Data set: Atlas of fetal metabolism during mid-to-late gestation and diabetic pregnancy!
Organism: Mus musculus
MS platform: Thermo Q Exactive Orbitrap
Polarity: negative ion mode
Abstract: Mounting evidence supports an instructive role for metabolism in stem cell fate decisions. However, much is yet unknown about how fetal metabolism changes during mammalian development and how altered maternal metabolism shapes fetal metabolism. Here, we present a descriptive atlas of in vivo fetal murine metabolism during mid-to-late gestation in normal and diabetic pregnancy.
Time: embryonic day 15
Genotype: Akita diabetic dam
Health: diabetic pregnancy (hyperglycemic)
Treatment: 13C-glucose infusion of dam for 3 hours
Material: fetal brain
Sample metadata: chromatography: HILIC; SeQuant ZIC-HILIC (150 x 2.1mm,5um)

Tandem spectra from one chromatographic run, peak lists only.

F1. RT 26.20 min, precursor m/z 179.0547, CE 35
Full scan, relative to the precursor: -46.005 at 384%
strong (>30%): 63.0639 83.0488 87.0074 91.0383 128.9320 161.0441 179.0541

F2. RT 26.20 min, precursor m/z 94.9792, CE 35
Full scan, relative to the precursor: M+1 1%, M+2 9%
strong (>30%): 76.9686 94.9791

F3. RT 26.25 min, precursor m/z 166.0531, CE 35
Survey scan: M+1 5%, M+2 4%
strong (>30%): 79.9559 166.0530
medium (5-30%): 68.9943
weak (<5%): 80.9637

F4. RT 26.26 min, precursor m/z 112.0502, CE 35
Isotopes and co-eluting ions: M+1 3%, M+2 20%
strong (>30%): 68.9943 112.0502
weak (<5%): 51.9804 55.8204 56.2730 57.0998 59.5185 61.4659 76.8268 83.2030 85.7743 97.3370

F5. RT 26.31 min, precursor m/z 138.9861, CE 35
strong (>30%): 73.0281 74.9919 78.9574 113.9337
medium (5-30%): 50.9301 63.9843

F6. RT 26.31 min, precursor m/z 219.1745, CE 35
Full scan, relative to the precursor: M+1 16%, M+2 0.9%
strong (>30%): 219.1746
weak (<5%): 219.0909 219.1149 219.1392 219.2195 219.2453 219.2695

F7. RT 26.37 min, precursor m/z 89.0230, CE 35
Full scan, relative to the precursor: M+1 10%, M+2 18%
strong (>30%): 89.0230
weak (<5%): 59.0125 73.0100

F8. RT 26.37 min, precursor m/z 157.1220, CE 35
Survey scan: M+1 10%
strong (>30%): 157.1222
medium (5-30%): 90.9698 113.0593
weak (<5%): 51.0023

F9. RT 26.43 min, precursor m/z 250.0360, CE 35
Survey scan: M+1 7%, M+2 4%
strong (>30%): 166.0531

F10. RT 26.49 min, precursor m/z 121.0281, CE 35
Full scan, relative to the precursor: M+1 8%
strong (>30%): 121.0283
medium (5-30%): 54.0811 60.9535 76.0986 79.9558 93.0330 94.9914 100.1309

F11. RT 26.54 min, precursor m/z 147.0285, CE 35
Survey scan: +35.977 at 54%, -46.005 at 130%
strong (>30%): 59.0504 65.1009 75.0074 106.3176 121.2016 135.2518 147.0279

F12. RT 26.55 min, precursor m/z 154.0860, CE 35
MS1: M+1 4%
strong (>30%): 154.0860
medium (5-30%): 58.9634 85.0031 118.0161
